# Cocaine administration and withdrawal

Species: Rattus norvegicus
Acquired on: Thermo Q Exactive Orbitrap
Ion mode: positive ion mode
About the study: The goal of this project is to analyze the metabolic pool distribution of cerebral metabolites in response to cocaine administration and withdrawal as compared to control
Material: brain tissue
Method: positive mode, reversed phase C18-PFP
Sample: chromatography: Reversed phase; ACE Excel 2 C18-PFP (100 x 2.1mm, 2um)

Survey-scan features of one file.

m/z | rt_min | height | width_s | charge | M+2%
243.0 | 0.61 | 1.3e5 | 2 | - | -
191.0 | 0.61 | 5.1e5 | 3 | - | -
107.1 | 0.61 | 5.1e5 | 3 | - | -
194.1 | 0.62 | 3.4e5 | 2 | - | -
178.2 | 0.62 | 1.4e5 | 3 | - | -
213.1 | 0.63 | 3.6e5 | 2 | - | -
197.2 | 0.63 | 2.0e5 | 1 | - | -
128.1 | 0.63 | 1.7e5 | 1 | - | -
180.1 | 0.63 | 1.5e5 | 2 | - | -
175.2 | 0.63 | 8.2e6 | 2 | 1 | -
156.1 | 0.63 | 2.4e6 | 2 | 1 | -
104.2 | 0.63 | 1.6e6 | 3 | 1 | -
222.1 | 0.63 | 7.5e5 | 2 | 1 | 13
206.1 | 0.63 | 4.3e5 | 1 | - | -
164.1 | 0.63 | 2.7e5 | 2 | - | -
123.8 | 0.63 | 1.6e5 | 2 | - | -
246.3 | 0.63 | 1.4e5 | 2 | - | -
106.2 | 0.64 | 1.0e6 | 1 | - | -
133.2 | 0.64 | 5.0e5 | 2 | - | -
142.1 | 0.64 | 5.0e5 | 2 | 1 | -
324.9 | 0.64 | 2.5e5 | 1 | 1 | -
126.1 | 0.64 | 2.0e5 | 1 | - | -
184.1 | 0.65 | 1.0e7 | 2 | 1 | 1
90.1 | 0.65 | 7.6e6 | 2 | 1 | 1
367.2 | 0.65 | 9.9e5 | 1 | 1 | -
216.1 | 0.65 | 5.7e5 | 3 | 1 | -
329.9 | 0.65 | 3.3e5 | 2 | - | -
398.9 | 0.65 | 2.9e5 | 1 | 1 | -
134.2 | 0.65 | 2.2e5 | 2 | - | -
292.9 | 0.65 | 1.7e5 | 2 | - | -
339.0 | 0.65 | 1.5e5 | 2 | - | -
189.2 | 0.65 | 1.5e5 | 3 | - | -
329.2 | 0.65 | 1.4e5 | 1 | - | -
147.1 | 0.65 | 8.0e6 | 2 | - | -
441.2 | 0.65 | 1.9e5 | 1 | - | -
162.2 | 0.66 | 6.0e6 | 2 | 1 | -
120.2 | 0.66 | 1.5e6 | 2 | - | -
132.2 | 0.66 | 4.3e5 | 2 | - | -
277.1 | 0.66 | 1.5e5 | 2 | - | -
148.1 | 0.66 | 7.0e6 | 3 | 1 | 2
258.1 | 0.66 | 5.7e6 | 2 | 1 | -
198.1 | 0.67 | 1.2e6 | 2 | 1 | -
334.9 | 0.67 | 3.9e5 | 4 | 1 | -
265.1 | 0.67 | 1.6e5 | 2 | - | -
327.8 | 0.68 | 1.9e5 | 3 | - | -
121.2 | 0.68 | 7.9e5 | 2 | 1 | -
170.1 | 0.68 | 6.3e5 | 3 | - | -
169.2 | 0.68 | 4.7e5 | 3 | - | -
119.1 | 0.68 | 2.2e5 | 2 | - | -
248.1 | 0.68 | 2.0e5 | 2 | 1 | 6
356.9 | 0.68 | 1.9e5 | 3 | 1 | 19
241.1 | 0.68 | 1.7e5 | 2 | 1 | -
166.1 | 0.69 | 1.6e6 | 2 | 1 | 8
205.2 | 0.69 | 2.7e5 | 4 | - | -
350.0 | 0.69 | 2.4e5 | 2 | 1 | -
465.7 | 0.69 | 2.3e5 | 2 | 1 | 4
309.2 | 0.69 | 2.0e5 | 3 | - | -
118.2 | 0.69 | 1.9e5 | 3 | - | -
367.7 | 0.69 | 1.7e5 | 2 | 1 | 10
188.0 | 0.69 | 1.6e5 | 3 | 1 | -
472.8 | 0.69 | 1.4e5 | 2 | - | -
260.2 | 0.69 | 1.4e5 | 5 | - | -
286.0 | 0.70 | 1.1e6 | 2 | 1 | -
278.9 | 0.70 | 9.1e5 | 3 | 1 | 3
285.1 | 0.70 | 2.3e5 | 3 | - | -
222.0 | 0.70 | 4.1e5 | 5 | 1 | 4
440.8 | 0.71 | 8.3e5 | 2 | 1 | 3
146.2 | 0.71 | 3.6e5 | 2 | - | -
99.1 | 0.71 | 3.4e5 | 3 | - | -
153.1 | 0.71 | 3.4e5 | 2 | 1 | -
127.2 | 0.71 | 2.2e5 | 2 | 1 | 23
310.1 | 0.71 | 1.6e5 | 2 | 1 | -
104.2 | 0.72 | 1.3e6 | 2 | 1 | -
191.0 | 0.72 | 1.1e6 | 2 | 1 | 2
173.1 | 0.72 | 2.7e5 | 5 | - | -
360.0 | 0.72 | 2.4e5 | 4 | - | -
324.9 | 0.72 | 2.2e5 | 2 | - | -
175.2 | 0.72 | 1.3e5 | 3 | - | -
93.1 | 0.72 | 1.2e7 | 7 | 1 | 1
111.0 | 0.72 | 1.4e6 | 7 | 1 | -
185.0 | 0.72 | 1.2e6 | 3 | - | -
110.3 | 0.72 | 9.4e5 | 10 | - | -
684.8 | 0.72 | 5.4e5 | 2 | 1 | 10
124.9 | 0.72 | 5.1e5 | 11 | - | -
782.8 | 0.72 | 4.9e5 | 2 | 1 | 11
151.0 | 0.72 | 2.9e5 | 7 | - | -
514.8 | 0.72 | 1.9e5 | 3 | 1 | 6
342.8 | 0.72 | 1.8e5 | 2 | - | -
203.2 | 0.73 | 7.2e5 | 2 | 1 | -
116.1 | 0.74 | 3.0e7 | 2 | 1 | -
207.8 | 0.74 | 5.5e5 | 2 | 1 | -
457.9 | 0.74 | 2.6e5 | 2 | 1 | 7
230.9 | 0.74 | 8.5e5 | 2 | 1 | -
606.9 | 0.78 | 1.5e5 | 2 | 1 | 11
272.0 | 0.79 | 7.0e5 | 2 | 1 | 3
508.9 | 0.79 | 6.8e5 | 2 | 1 | 6
352.9 | 0.79 | 2.8e5 | 2 | 1 | 5
525.7 | 0.79 | 1.9e5 | 2 | 1 | 6
758.7 | 0.80 | 3.7e5 | 2 | 1 | 10
775.6 | 0.80 | 1.3e5 | 2 | 1 | -
175.2 | 0.81 | 1.1e6 | 2 | 1 | -
486.8 | 0.81 | 4.0e5 | 2 | 1 | 6
522.0 | 0.82 | 7.0e5 | 3 | 1 | 7
504.7 | 0.82 | 5.3e5 | 3 | 1 | 5
602.8 | 0.82 | 2.7e5 | 4 | 1 | 8
255.1 | 0.84 | 2.0e6 | 2 | 1 | 2
150.2 | 0.86 | 1.1e6 | 2 | - | -
666.1 | 0.89 | 1.9e5 | 2 | - | -
764.7 | 0.89 | 1.4e5 | 3 | 1 | 13
666.8 | 0.89 | 1.1e6 | 2 | 1 | 7
684.0 | 0.89 | 5.7e5 | 3 | 1 | 9
278.1 | 0.90 | 9.4e5 | 3 | 1 | 4
160.2 | 0.91 | 3.2e5 | 2 | 1 | -
136.1 | 0.91 | 2.3e5 | 2 | 1 | -
416.8 | 0.92 | 1.8e5 | 3 | 1 | 5
434.0 | 0.93 | 2.1e5 | 3 | 1 | 6
174.1 | 0.93 | 1.7e5 | 2 | - | -
784.0 | 0.95 | 1.0e6 | 2 | 1 | 11
209.8 | 0.95 | 2.8e5 | 3 | 1 | -
118.1 | 0.96 | 3.8e7 | 2 | 1 | -
234.8 | 0.96 | 9.9e5 | 2 | 1 | -
146.1 | 0.97 | 7.0e5 | 3 | 1 | -
244.0 | 0.97 | 4.0e5 | 2 | 1 | -
130.2 | 1.01 | 2.1e5 | 2 | - | -
189.1 | 1.03 | 2.4e5 | 3 | 1 | -
828.9 | 1.04 | 1.5e6 | 4 | 1 | 9
846.0 | 1.04 | 6.9e5 | 4 | 1 | 14
828.1 | 1.05 | 2.9e5 | 4 | - | -
256.1 | 1.05 | 1.5e5 | 2 | 1 | -
204.2 | 1.06 | 1.8e5 | 2 | - | -
170.1 | 1.07 | 7.2e6 | 2 | 1 | 1
998.0 | 1.07 | 3.1e5 | 2 | 1 | 8
130.2 | 1.08 | 2.3e5 | 3 | - | -
169.1 | 1.09 | 1.3e6 | 2 | - | -
336.9 | 1.09 | 5.9e5 | 1 | 1 | 16
504.5 | 1.09 | 4.9e5 | 3 | 1 | 5
185.0 | 1.09 | 1.8e5 | 2 | - | -
672.4 | 1.09 | 3.1e5 | 2 | 1 | 6
124.1 | 1.10 | 1.0e6 | 2 | - | -
153.1 | 1.10 | 2.5e7 | 2 | 1 | 4
488.5 | 1.10 | 2.2e5 | 3 | - | -
304.8 | 1.11 | 2.4e5 | 1 | 1 | 10
150.1 | 1.12 | 2.8e6 | 2 | 1 | -
198.1 | 1.12 | 1.2e6 | 2 | 1 | 2
102.2 | 1.12 | 2.4e5 | 28 | - | -
990.9 | 1.13 | 4.9e5 | 3 | 1 | -
990.3 | 1.13 | 1.3e5 | 2 | - | -
280.1 | 1.14 | 4.3e6 | 2 | 1 | 6
137.1 | 1.14 | 7.7e5 | 2 | 1 | -
123.1 | 1.14 | 2.4e5 | 2 | - | -
230.2 | 1.14 | 2.3e5 | 2 | 1 | -
114.2 | 1.14 | 8.4e5 | 2 | 1 | -
166.1 | 1.14 | 1.9e5 | 6 | - | -
105.0 | 1.16 | 3.3e5 | 4 | 1 | -
88.1 | 1.16 | 1.3e5 | 4 | - | -
316.2 | 1.23 | 2.8e5 | 2 | - | -
658.0 | 1.23 | 2.6e5 | 2 | - | -
747.5 | 1.24 | 2.7e5 | 3 | 1 | 5
346.2 | 1.24 | 1.4e5 | 2 | 1 | -
819.8 | 1.25 | 4.8e5 | 2 | 1 | -
738.9 | 1.25 | 4.3e5 | 3 | 1 | -
820.5 | 1.25 | 3.0e5 | 2 | - | -
829.4 | 1.25 | 2.8e5 | 4 | - | -
828.9 | 1.26 | 4.6e5 | 3 | - | -
153.1 | 1.26 | 5.8e5 | 2 | 1 | -
900.9 | 1.26 | 3.3e5 | 2 | 1 | -
202.2 | 1.26 | 3.3e5 | 2 | 1 | 9
982.2 | 1.26 | 3.1e5 | 3 | - | -
828.5 | 1.26 | 2.2e5 | 3 | - | -
124.1 | 1.27 | 4.2e5 | 3 | - | -
259.1 | 1.27 | 4.1e5 | 2 | 1 | -
312.1 | 1.27 | 1.8e5 | 3 | 1 | 9
107.2 | 1.28 | 2.3e5 | 2 | 1 | -
139.0 | 1.28 | 1.9e5 | 4 | - | -
982.8 | 1.28 | 1.7e5 | 3 | - | -
221.1 | 1.28 | 1.5e5 | 2 | - | -
225.1 | 1.28 | 3.7e6 | 2 | 1 | 3
223.1 | 1.28 | 2.3e5 | 2 | - | -
332.1 | 1.28 | 1.7e5 | 4 | 1 | -
130.1 | 1.29 | 6.8e5 | 2 | 1 | -
241.2 | 1.29 | 3.6e5 | 11 | 1 | -
348.1 | 1.29 | 2.1e5 | 2 | 1 | -
353.7 | 1.29 | 2.0e5 | 2 | 1 | 6
147.0 | 1.29 | 1.9e5 | 2 | - | -
162.0 | 1.29 | 1.8e5 | 3 | - | -
288.8 | 1.30 | 1.8e5 | 2 | 1 | -
233.2 | 1.31 | 4.4e5 | 2 | 1 | 5
374.2 | 1.32 | 1.9e5 | 2 | - | -
186.2 | 1.32 | 5.5e6 | 2 | 1 | 1
429.8 | 1.32 | 1.0e6 | 2 | 1 | 4
488.7 | 1.32 | 6.1e5 | 2 | 1 | 3
222.1 | 1.32 | 1.8e5 | 3 | - | -
182.1 | 1.33 | 9.7e5 | 2 | 1 | 2
185.3 | 1.33 | 3.2e5 | 2 | - | -
425.7 | 1.33 | 1.8e5 | 2 | 1 | 10
375.0 | 1.33 | 1.3e5 | 2 | - | -
245.1 | 1.34 | 1.4e6 | 3 | 1 | -
190.1 | 1.34 | 1.3e5 | 2 | - | -
118.2 | 1.34 | 5.5e5 | 2 | - | -
326.1 | 1.34 | 1.5e5 | 2 | 1 | 6
